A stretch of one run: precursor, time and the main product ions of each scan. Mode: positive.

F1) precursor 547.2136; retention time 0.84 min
188.070=100
205.098=34
189.074=17
365.106=15
146.060=8
159.089=6
144.081=4
206.102=3
366.102=2
188.017=2

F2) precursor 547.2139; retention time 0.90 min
188.070=100
205.097=36
365.108=20
189.075=13
146.059=9
159.092=5
279.040=4
206.101=4
132.080=3
366.106=3
147.061=3
305.082=3

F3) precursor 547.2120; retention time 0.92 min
188.070=100
205.098=22
365.105=14
189.074=13
146.061=9
206.101=3
279.034=3
366.111=2
147.059=2

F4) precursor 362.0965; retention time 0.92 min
145.049=100
91.041=69
127.039=62
85.030=58
163.059=40
279.039=32
203.055=25
191.038=23
182.033=21
305.085=20
260.112=17
146.055=15
188.069=14

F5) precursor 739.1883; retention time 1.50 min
440.087=100
560.131=69
441.090=31
279.037=19
561.135=17
261.029=14
500.112=9
321.047=8
442.089=8
440.027=7
365.108=6
398.082=5
561.088=4
644.002=4
415.080=4
329.135=4

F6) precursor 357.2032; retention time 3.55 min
136.076=100
119.049=16
239.152=16
91.054=10
137.079=9
275.149=7
256.176=5
338.183=5
145.051=5
86.097=4
118.069=4
175.118=4
112.089=4
115.087=4
321.158=4
274.178=4
200.139=4
157.103=4
185.098=4
155.118=3
233.130=3
183.115=3
243.096=3

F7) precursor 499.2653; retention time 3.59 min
497.236=100
324.155=13
133.061=9
185.166=6
86.097=5
213.160=4
227.101=4
195.112=4
185.093=2
437.238=2
199.108=2
296.163=2
429.240=2
246.145=2
325.158=2
157.099=2
342.203=2
197.128=1
169.134=1
365.108=1
243.132=1
409.248=1
199.072=1
102.055=1
383.193=1
340.189=1
126.057=1
497.108=1

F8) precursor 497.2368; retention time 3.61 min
497.236=100
495.242=2
86.098=1
185.162=1
133.061=1

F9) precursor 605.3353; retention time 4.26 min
216.098=100
287.135=90
261.123=17
233.128=16
288.137=12
355.198=9
188.104=8
129.067=7
242.113=7
405.727=7
217.099=6
516.291=6
499.269=6
360.192=6
372.224=5
400.220=5
172.073=5
136.076=5
199.070=5
259.140=5
239.150=5
402.213=4
171.077=4
186.088=4
365.103=4
550.341=4
295.166=4
269.124=4

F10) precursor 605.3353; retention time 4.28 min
216.098=100
287.135=89
261.123=19
233.129=17
288.139=12
188.103=11
217.100=9
129.066=9
239.149=7
516.295=7
136.075=6
405.732=6
499.267=6
235.144=6
199.071=6
372.225=6
242.114=5
171.075=5
259.140=5
172.071=5
451.265=5
355.195=4
434.240=4
181.061=4
406.236=3
262.126=3
400.217=3
360.191=3

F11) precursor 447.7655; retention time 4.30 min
445.205=100
333.081=29
446.208=22
335.094=10
334.084=8
129.102=5
120.079=4
313.163=4
177.112=4
136.075=3
166.094=3
217.136=2

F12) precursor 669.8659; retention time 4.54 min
622.031=100
355.161=23
454.227=19
473.276=18
143.115=15
226.120=12
567.309=11
623.032=11
244.095=11
362.096=10
365.105=9
357.177=8
426.238=8
341.180=8
471.228=7
86.098=7
455.233=7
198.129=6
245.183=6
474.282=6
226.089=6
356.154=6
358.131=5
540.005=5
525.266=5
372.186=5
313.126=5
228.139=5

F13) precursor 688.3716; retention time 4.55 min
229.154=100
169.133=55
280.166=38
209.092=31
199.108=28
338.135=28
227.103=25
409.209=21
326.170=20
437.204=19
197.125=18
393.252=17
163.060=16
410.252=15
439.255=14
421.245=14
365.103=14
70.067=13
308.158=13
478.263=13
155.082=12
181.098=12
393.221=11
170.137=11
230.150=10
683.399=9
686.399=9
573.319=9

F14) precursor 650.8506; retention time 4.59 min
230.113=100
201.123=27
337.223=23
365.217=20
173.128=19
594.328=16
300.189=15
155.082=12
231.117=11
213.087=10
183.149=9
338.225=8
609.348=8
365.101=6
581.346=6
245.128=6
217.136=6
301.196=5
463.257=5
366.223=5
136.075=4
435.269=4
399.204=4
332.159=4
133.059=4
462.280=3
261.119=3
233.127=3

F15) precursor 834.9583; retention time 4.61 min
292.129=100
136.076=63
229.155=62
834.959=50
421.173=46
181.098=46
624.878=25
197.129=24
275.102=21
831.454=17
831.953=16
625.381=16
169.134=16
422.175=16
264.135=15
293.136=13
832.452=11
365.107=11
730.375=10
258.109=10
133.086=10
230.159=9
310.215=8
617.291=8
404.147=7
686.398=6
227.103=6
625.880=6

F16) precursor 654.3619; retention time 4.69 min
247.144=100
219.148=85
120.081=50
346.212=36
647.351=30
446.240=25
220.153=23
217.130=18
248.148=16
365.105=16
417.251=15
324.182=14
245.128=14
648.354=14
227.102=14
446.742=11
326.174=11
347.219=8
322.190=7
305.158=7
630.327=6
169.098=6
175.118=6
270.184=6
318.986=6
199.110=6
355.163=5
374.169=5

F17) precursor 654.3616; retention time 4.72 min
247.144=100
219.150=99
120.081=80
346.215=36
647.349=26
217.133=20
648.352=20
220.152=18
227.103=17
326.170=16
245.128=15
248.145=14
324.179=10
365.106=10
175.120=9
446.244=9
347.214=9
199.108=8
446.742=8
397.709=8
305.156=8
169.097=7
417.251=7
630.326=7
471.233=7
374.176=6
481.757=6
199.144=6

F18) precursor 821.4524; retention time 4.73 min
736.397=100
736.901=63
226.119=48
737.402=45
355.163=45
454.231=27
365.108=23
230.113=23
227.122=18
728.390=16
198.126=16
821.454=16
322.187=14
356.159=13
143.117=13
727.891=12
525.264=11
737.899=11
357.176=10
662.397=8
624.330=8
115.086=7
654.357=7
455.243=7
728.890=7
435.269=7
403.194=7
791.424=7

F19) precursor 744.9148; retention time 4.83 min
229.156=100
169.134=98
338.134=57
437.203=54
409.209=47
183.149=25
197.128=25
342.239=25
211.145=23
661.359=19
438.208=19
70.068=18
209.093=17
230.157=16
661.021=14
199.107=14
410.214=13
280.167=12
170.137=12
86.098=11
550.284=11
339.142=10
326.172=10
661.682=10
624.879=10
686.396=10
441.306=10
393.249=10

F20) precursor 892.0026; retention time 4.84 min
292.130=100
892.003=78
421.170=76
136.076=63
342.239=54
181.098=34
681.421=27
681.918=22
169.132=22
197.127=21
258.109=19
293.134=19
422.173=19
275.105=18
211.145=16
183.149=16
730.369=15
310.213=13
746.440=11
343.240=11
617.292=10
682.423=10
404.146=9
826.453=9
326.172=9
787.404=9
889.466=8
489.239=8

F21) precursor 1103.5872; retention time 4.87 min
995.549=100
995.042=85
996.043=61
529.193=55
441.310=51
1103.593=44
980.043=42
980.535=40
499.179=37
996.547=32
365.104=32
981.049=30
400.154=28
730.945=28
370.141=26
941.033=22
986.551=20
731.455=20
879.969=20
937.007=18
231.168=17
530.196=17
981.550=17
1094.593=17
1095.086=16
865.471=16
442.310=16
1085.079=15

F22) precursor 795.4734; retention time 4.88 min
795.473=100
280.166=81
231.172=65
199.108=65
183.150=47
441.307=44
209.091=41
393.249=39
211.145=38
86.098=38
326.171=38
308.160=37
227.102=36
680.393=30
439.257=30
680.892=28
421.243=26
737.434=24
566.318=24
614.844=24
324.227=23
736.935=21
478.267=20
169.133=19
442.309=18
496.276=17
615.343=17
197.127=17

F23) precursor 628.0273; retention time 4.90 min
136.076=100
292.129=81
181.097=60
421.173=44
86.097=37
231.171=35
169.134=27
275.103=22
183.150=18
197.128=16
211.144=14
258.108=14
70.067=13
293.135=13
510.806=12
137.079=12
264.135=11
617.291=10
258.079=8
182.102=8
230.114=8
118.085=8
422.175=7
511.301=7
598.825=7
280.167=7
310.212=7
616.370=7

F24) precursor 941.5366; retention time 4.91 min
941.537=100
292.129=86
421.172=68
136.076=48
181.098=31
441.307=27
730.376=21
730.952=20
731.454=18
231.170=18
825.952=15
211.144=15
826.455=15
617.294=15
293.133=15
197.128=14
169.133=14
422.176=14
275.103=13
258.109=13
615.871=12
882.997=12
882.498=11
183.149=11
324.230=11
310.213=10
326.171=9
826.957=9

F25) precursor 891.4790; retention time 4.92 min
725.419=100
475.222=88
583.325=84
227.103=60
726.424=49
326.172=43
230.114=43
707.408=39
331.163=38
626.353=36
296.196=35
584.328=27
476.225=23
395.268=23
455.268=22
249.126=22
197.127=21
199.109=19
430.224=18
608.341=18
708.407=18
342.181=15
496.314=15
298.174=14
472.294=14
809.418=12
527.282=12
627.351=12

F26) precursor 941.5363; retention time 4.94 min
941.536=100
292.129=84
421.172=67
136.076=45
181.098=30
441.307=27
730.952=23
730.376=19
731.457=17
231.171=17
275.102=16
826.457=15
825.955=15
617.294=15
197.128=15
258.109=15
169.134=15
293.132=14
211.145=13
882.996=12
882.494=12
310.212=12
422.176=11
615.871=11
183.150=10
324.228=9
795.976=8
264.134=8

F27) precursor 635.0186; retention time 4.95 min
136.075=100
181.097=45
292.129=42
169.133=14
231.170=12
258.108=11
275.099=11
137.081=10
86.098=10
421.170=10
119.052=10
183.147=9
277.156=8
436.228=7
164.071=6
404.143=6
197.124=6
70.067=6
249.159=5
240.103=5
534.262=5
120.082=5
587.338=4
258.083=4
230.114=4
293.130=4
147.045=4

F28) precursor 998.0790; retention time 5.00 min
998.078=100
534.257=54
405.213=51
441.309=36
258.109=27
249.160=25
277.155=20
535.263=17
730.956=16
843.465=16
292.130=15
406.218=14
730.379=14
101.072=13
883.001=12
731.454=12
421.173=12
939.037=11
882.495=11
211.143=10
939.539=10
883.496=9
731.390=9
231.171=9
506.263=9
136.076=9
310.214=9
324.226=8

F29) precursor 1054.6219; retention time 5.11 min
1054.619=100
647.340=60
227.175=38
292.129=34
441.307=32
421.171=32
136.076=22
518.296=21
648.344=21
258.108=20
199.181=19
390.240=18
534.256=16
956.545=14
939.537=13
939.037=12
996.081=12
231.170=11
619.344=11
843.461=11
407.268=10
405.214=9
730.953=9
181.098=9
211.143=9
995.583=9
941.036=8
941.534=8

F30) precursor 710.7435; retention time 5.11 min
365.105=100
366.109=26
199.181=21
136.076=20
227.174=11
231.171=10
292.128=9
86.098=8
367.115=5
169.137=4
70.066=4
181.098=4
183.147=3
200.181=3
197.125=3
129.104=3
228.180=3
365.033=3
421.171=3
647.345=2
534.258=2
137.079=2
390.234=2
518.286=2
298.117=2

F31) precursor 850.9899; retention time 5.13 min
437.203=100
231.171=58
169.134=55
409.208=49
338.134=48
441.308=40
550.287=40
211.144=28
438.206=25
183.149=25
607.308=18
324.228=14
86.097=14
197.128=13
631.342=13
442.311=13
410.212=12
551.291=12
630.839=12
736.413=12
735.910=11
711.395=11
679.370=10
339.138=10
679.870=9
615.871=8
232.173=7
517.811=7

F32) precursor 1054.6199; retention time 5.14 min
1054.619=100
647.340=69
227.175=37
292.129=35
441.308=33
421.172=31
518.297=28
136.076=27
199.181=22
648.343=21
390.238=18
534.258=17
258.109=17
939.538=14
956.547=13
730.951=13
619.346=12
939.038=12
407.262=11
231.171=11
843.459=11
996.081=11
995.578=11
181.096=10
405.214=10
731.458=9
442.312=9
422.175=8

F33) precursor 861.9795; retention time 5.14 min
861.981=100
437.204=18
169.134=11
231.170=10
409.208=9
441.308=9
338.135=9
550.285=8
211.144=6
812.446=5
183.149=5
438.209=4
324.230=4
812.946=4
197.130=4
735.914=3
86.097=3
551.294=3
607.310=3
367.232=3
792.456=3
442.313=3
630.838=3
741.950=2
731.455=2
679.867=2
410.212=2
792.961=2

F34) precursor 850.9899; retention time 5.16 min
437.203=100
169.134=74
338.136=66
409.209=61
231.171=59
441.308=45
550.287=45
211.144=36
183.149=30
438.209=29
197.128=23
86.098=18
607.307=18
324.228=16
551.291=15
410.212=15
735.907=15
442.310=13
736.410=13
339.138=13
630.836=12
70.067=12
711.393=12
510.806=10
679.873=10
679.372=10
615.869=9
617.351=9

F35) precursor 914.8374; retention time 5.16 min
475.222=100
583.325=100
653.361=95
227.103=75
453.246=60
326.172=53
638.351=37
340.161=37
455.265=37
584.325=35
342.182=28
476.225=27
226.119=25
249.127=24
654.364=24
545.800=23
635.352=22
199.109=20
908.489=18
296.196=18
834.476=17
636.342=17
454.247=16
472.293=16
425.250=16
540.281=15
537.301=15
197.128=15

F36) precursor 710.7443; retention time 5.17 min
365.106=100
366.110=18
136.077=13
199.181=12
227.175=11
231.172=9
292.127=8
367.107=4
86.098=3
181.097=3
228.178=3
478.288=3
183.147=3
421.169=3
211.144=2
249.156=2
510.808=2
387.207=2
200.182=2
279.050=2
118.087=2
648.338=2

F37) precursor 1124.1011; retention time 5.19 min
475.222=100
583.324=92
227.103=55
1057.536=39
326.171=38
638.351=35
476.224=29
584.328=27
455.266=26
296.196=21
1058.539=20
342.181=19
908.485=19
249.128=17
1032.609=17
199.108=16
197.130=15
728.390=13
472.292=13
395.266=12
308.198=12
809.425=12
409.245=12
537.309=11
639.359=11
427.271=11
200.104=11
327.174=11

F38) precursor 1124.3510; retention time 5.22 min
475.222=100
583.326=86
227.102=47
326.171=45
1057.541=34
584.327=34
476.225=31
638.351=29
455.264=28
342.182=22
1058.538=22
249.126=19
537.304=19
199.108=19
296.198=18
728.394=17
1032.609=16
472.292=15
908.481=14
395.264=14
409.242=14
197.128=13
150.057=11
555.327=11
809.420=11
453.247=11
977.587=11
639.354=11

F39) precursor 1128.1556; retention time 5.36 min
1128.157=100
261.161=94
374.243=71
794.412=65
441.310=52
795.410=38
233.165=37
405.214=26
537.308=24
421.174=24
665.363=21
475.220=20
292.130=20
1094.672=19
766.412=16
583.325=16
1013.080=15
227.101=15
326.171=15
249.160=14
990.524=14
277.153=14
258.108=13
375.250=13
442.308=13
120.079=12
340.164=12
211.144=12

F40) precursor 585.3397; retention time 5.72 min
216.123=100
585.337=30
371.219=24
159.066=17
123.117=14
217.125=8
324.214=7
202.106=7
372.222=7
365.105=4
558.014=4
331.186=3
242.137=3
124.123=2

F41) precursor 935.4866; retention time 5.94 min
341.182=100
244.129=37
342.182=15
120.083=9
365.104=9
245.133=8
526.270=8
821.424=7
70.066=6
708.332=5
367.238=5
822.389=5
195.114=4
278.151=4
147.076=4
838.766=4
674.345=4
909.471=4

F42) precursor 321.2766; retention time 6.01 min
209.151=100
321.275=11
210.153=11
127.074=5
139.072=4

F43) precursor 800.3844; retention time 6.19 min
554.289=100
335.258=90
555.292=33
152.071=29
336.261=19
584.298=18
536.278=18
220.036=10
602.311=10
140.070=10
188.092=10
764.362=10
294.073=9
800.384=8
537.281=8
556.300=7
476.276=7
122.061=6
170.081=5
782.367=5
134.060=4
350.142=4
603.317=4
453.190=4
368.156=3
585.311=3
206.102=3
106.067=3

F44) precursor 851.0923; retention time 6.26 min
437.193=100
438.198=32
185.165=13
169.134=13
231.168=12
136.076=11
213.159=11
197.128=9
120.082=9
86.098=8
439.199=8
310.213=7
354.214=5
292.130=4
258.107=4
181.097=3
183.151=3
421.173=3
211.143=3
794.942=3
70.067=3
72.082=3
338.280=3
441.306=3
101.071=3
824.480=3
510.805=3
453.283=3

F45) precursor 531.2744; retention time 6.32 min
119.086=100
120.089=14
133.065=13
437.193=13
263.130=8
135.080=7
118.087=2
129.054=2
438.191=2
134.069=2
111.045=2
117.070=2
264.133=1
91.055=1
107.086=1
439.202=1
145.105=1
199.110=1
177.095=1
83.050=1
85.029=1

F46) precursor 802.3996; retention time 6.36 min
337.274=100
220.037=23
338.278=22
556.303=11
152.072=4
250.047=4
557.308=4
466.133=3
268.058=3
339.282=3
802.398=3
430.110=3
766.378=2
448.121=2
286.069=2
604.324=2
221.039=2
437.195=2
586.315=2
142.027=1
188.093=1
478.293=1
350.144=1
767.381=1

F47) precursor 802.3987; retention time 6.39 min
337.275=100
338.277=25
220.037=22
556.305=15
557.309=6
250.047=4
466.135=4
152.071=4
268.059=3
802.396=3
437.190=3
339.283=3
448.122=2
586.316=2
142.026=2
490.288=2
286.071=2
430.112=2
622.336=2
335.255=2
604.328=1
221.040=1
478.297=1
784.381=1
766.372=1
206.102=1
154.028=1
188.092=1

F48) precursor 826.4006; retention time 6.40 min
361.274=100
362.277=24
220.037=24
580.302=19
250.048=6
581.309=6
488.114=5
466.134=5
203.180=5
152.072=4
824.382=4
437.190=4
610.314=4
826.401=4
363.281=4
286.067=3
269.226=3
120.083=3
268.055=3
185.166=3
142.025=3
221.045=2
136.076=2
390.137=2
169.137=2
790.382=2
430.114=2
305.091=2

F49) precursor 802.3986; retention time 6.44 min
556.303=100
337.274=78
557.307=31
152.071=24
586.315=19
338.277=17
538.293=16
604.324=14
802.398=11
766.377=10
220.037=9
478.293=7
188.092=7
587.317=6
294.074=6
140.070=6
558.310=6
539.296=5
122.060=5
605.329=5
767.381=5
784.388=4
350.143=4
170.081=4
568.304=4
339.280=3
206.103=3
622.336=3

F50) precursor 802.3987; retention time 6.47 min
556.303=100
337.274=81
557.307=30
338.278=19
152.071=17
586.314=17
538.292=15
220.037=9
604.326=8
802.399=8
140.071=7
294.073=7
188.092=6
539.297=6
558.311=6
478.293=5
587.317=5
766.376=5
122.061=5
170.081=5
784.387=4
568.304=4
350.145=4
605.328=3
206.103=3
368.157=3
767.380=3
339.279=2

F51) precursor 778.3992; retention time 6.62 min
532.303=100
313.274=84
533.307=29
152.071=27
562.314=18
514.292=18
314.277=16
580.324=14
778.398=11
742.376=10
220.037=9
188.092=8
454.293=6
140.071=6
294.073=6
563.318=6
534.309=6
122.060=5
515.296=5
350.144=5
170.081=4
581.327=4
760.387=4
743.381=4
134.060=3
206.103=3
368.156=3
598.334=3

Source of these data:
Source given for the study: food metagenome
Instrument: maXis
Food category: food_source_plant
Extract: ethanol-water (9:1)
Method: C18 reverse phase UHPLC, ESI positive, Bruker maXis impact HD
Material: Infant_formula_NFS
Setting: liquid
Data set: GFOP - Food - Beverage - Data set 1
Keywords: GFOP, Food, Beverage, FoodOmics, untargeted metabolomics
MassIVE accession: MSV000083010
